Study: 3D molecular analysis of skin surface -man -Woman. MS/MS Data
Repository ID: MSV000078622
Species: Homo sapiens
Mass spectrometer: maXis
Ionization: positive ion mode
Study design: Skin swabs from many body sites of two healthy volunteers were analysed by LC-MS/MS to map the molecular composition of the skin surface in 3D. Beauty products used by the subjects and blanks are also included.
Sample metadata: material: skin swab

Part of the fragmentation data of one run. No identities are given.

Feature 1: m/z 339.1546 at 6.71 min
# mz | RA
138.1649 | 12
151.0723 | 11
181.0795 | 8
207.1763 | 12
221.1161 | 9
221.1437 | 13
222.1245 | 9
229.1320 | 4
250.2530 | 12
251.3026 | 13
255.1158 | 11
275.1271 | 10
279.1395 | 15
283.1743 | 9
286.0923 | 6
287.2245 | 17
292.1636 | 17
301.1353 | 13
303.2971 | 11
310.3147 | 14
319.2201 | 5
323.2117 | 10
337.1048 | 36
337.2041 | 20
337.2452 | 17
337.3941 | 6
339.1580 | 100

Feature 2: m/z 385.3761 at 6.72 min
# mz | RA
76.9438 | 14
95.0885 | 12
108.9010 | 9
123.1180 | 10
168.1651 | 12
209.0885 | 9
213.0703 | 7
282.7120 | 8
292.3165 | 10
292.9906 | 5
293.2224 | 8
323.8450 | 7
324.3282 | 42
325.1465 | 10
325.3326 | 14
325.7174 | 5
327.6600 | 6
327.9158 | 6
339.8110 | 11
340.0459 | 6
351.2799 | 9
371.1679 | 6
378.2878 | 8
381.3833 | 6
383.0721 | 9
383.2051 | 22
383.3151 | 6
385.3782 | 100

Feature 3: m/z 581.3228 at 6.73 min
# mz | RA
97.0993 | 14
169.1008 | 11
171.1021 | 13
183.0936 | 12
199.0695 | 11
227.0517 | 12
227.0847 | 12
255.2282 | 14
277.9235 | 14
291.0587 | 19
296.1573 | 10
296.9319 | 12
301.1412 | 22
302.1263 | 14
383.1890 | 11
418.6649 | 15
420.1772 | 11
424.6974 | 15
554.9907 | 15
558.6482 | 12
559.6753 | 13
563.3588 | 12
578.3904 | 16
578.9171 | 12
579.3146 | 14
579.3913 | 11
579.4371 | 14
581.3277 | 100

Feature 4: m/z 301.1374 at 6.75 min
# mz | RA
122.0360 | 29
127.9658 | 19
151.0672 | 24
171.0109 | 20
177.1609 | 28
179.1773 | 31
209.0394 | 17
210.1084 | 23
215.9531 | 18
227.7989 | 20
253.0120 | 39
257.2593 | 21
263.0807 | 33
276.2701 | 27
281.0611 | 22
299.3476 | 7
301.1403 | 100

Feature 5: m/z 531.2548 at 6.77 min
# mz | RA
125.0980 | 9
133.0862 | 8
135.0938 | 10
142.9385 | 20
147.1181 | 11
157.0302 | 7
157.1200 | 7
165.0616 | 10
217.0337 | 8
237.0685 | 9
283.1705 | 27
301.2735 | 11
330.2119 | 8
333.0826 | 9
339.2424 | 8
341.2432 | 8
367.2935 | 9
367.7285 | 9
413.1606 | 8
413.3144 | 8
463.2667 | 9
467.4227 | 7
484.4189 | 8
497.3190 | 8
517.6198 | 12
528.5034 | 7
529.3298 | 19
531.2608 | 100

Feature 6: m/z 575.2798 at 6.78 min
# mz | RA
98.9139 | 4
124.8287 | 4
142.9365 | 6
151.0347 | 9
239.0877 | 4
239.1231 | 4
263.0990 | 4
278.1457 | 4
279.2389 | 4
291.2386 | 4
338.2570 | 5
353.2671 | 5
371.1485 | 3
378.4619 | 4
407.2672 | 4
427.3099 | 4
428.2855 | 4
471.3156 | 4
495.3321 | 4
496.3286 | 8
509.3169 | 4
529.9548 | 5
554.3107 | 6
563.5616 | 5
572.4033 | 4
573.2838 | 4
573.4155 | 4
575.2839 | 100

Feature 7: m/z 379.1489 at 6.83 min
# mz | RA
107.9642 | 9
112.1041 | 8
115.0034 | 10
125.0958 | 10
165.0489 | 10
218.0936 | 11
221.7980 | 8
242.0219 | 8
242.9176 | 8
248.0567 | 6
262.7989 | 7
273.2219 | 13
277.7841 | 9
294.3685 | 11
296.1503 | 9
313.1185 | 9
313.2453 | 6
323.2542 | 10
339.1801 | 7
339.2461 | 7
359.2968 | 8
361.1516 | 6
363.3335 | 9
377.1544 | 6
377.2317 | 10
377.2626 | 7
377.3020 | 6
379.1530 | 100

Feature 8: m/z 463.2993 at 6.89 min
# mz | RA
129.0709 | 4
156.0741 | 5
169.0155 | 3
199.0893 | 3
203.0375 | 3
210.1145 | 2
241.1343 | 3
243.1216 | 3
248.8130 | 2
271.2747 | 2
283.2044 | 3
295.2334 | 3
295.9623 | 4
343.9292 | 3
358.3056 | 3
374.4308 | 2
377.2668 | 2
378.0714 | 3
378.1952 | 4
387.2206 | 4
399.1717 | 3
419.9327 | 3
420.9407 | 2
431.2862 | 3
441.1292 | 3
454.9343 | 3
461.3521 | 3
463.3029 | 100

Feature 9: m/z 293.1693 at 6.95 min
# mz | RA
111.0004 | 3
181.0465 | 43
199.1451 | 28
201.1669 | 35
216.1783 | 23
263.0827 | 24
289.9729 | 11
291.2283 | 24
293.1689 | 100

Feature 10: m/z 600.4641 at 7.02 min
# mz | RA
131.0760 | 6
133.0851 | 16
169.0103 | 7
177.1136 | 10
177.8373 | 6
178.1029 | 6
199.0893 | 6
221.1507 | 7
257.2480 | 13
265.1674 | 7
281.2284 | 6
301.2675 | 6
359.3274 | 7
385.2023 | 6
396.0988 | 6
397.2357 | 6
407.2075 | 6
415.2625 | 9
467.1695 | 6
550.5737 | 6
565.4113 | 7
583.4392 | 67
584.4435 | 12
585.4335 | 9
585.4618 | 7
593.6205 | 7
597.2923 | 6
600.4690 | 100

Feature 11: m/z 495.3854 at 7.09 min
# mz | RA
100.0138 | 55
130.1501 | 58
133.0956 | 78
169.1861 | 67
177.1133 | 64
195.0045 | 78
209.0366 | 96
226.9496 | 63
239.1416 | 52
278.1989 | 57
288.9132 | 49
309.1930 | 69
327.1997 | 55
328.2149 | 81
346.3063 | 61
359.2100 | 100
366.1425 | 55
385.1681 | 49
405.7624 | 84
411.3341 | 51
417.3260 | 61
429.8069 | 49
430.3187 | 81
451.2015 | 49
451.3579 | 81
457.2164 | 51
461.3239 | 66
470.2197 | 57

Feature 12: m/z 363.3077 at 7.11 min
# mz | RA
107.0747 | 12
131.0051 | 10
133.0519 | 9
133.0885 | 21
158.9690 | 7
169.2039 | 9
195.1217 | 28
197.1280 | 10
213.2220 | 13
214.2250 | 9
226.9585 | 12
257.2509 | 13
258.2498 | 7
259.2487 | 8
267.1563 | 9
269.2979 | 8
281.2582 | 13
282.2501 | 11
301.2825 | 7
305.1781 | 8
305.7138 | 12
319.2799 | 9
338.1837 | 10
360.3594 | 8
361.2497 | 8
361.2989 | 8
361.3644 | 61
363.3112 | 100
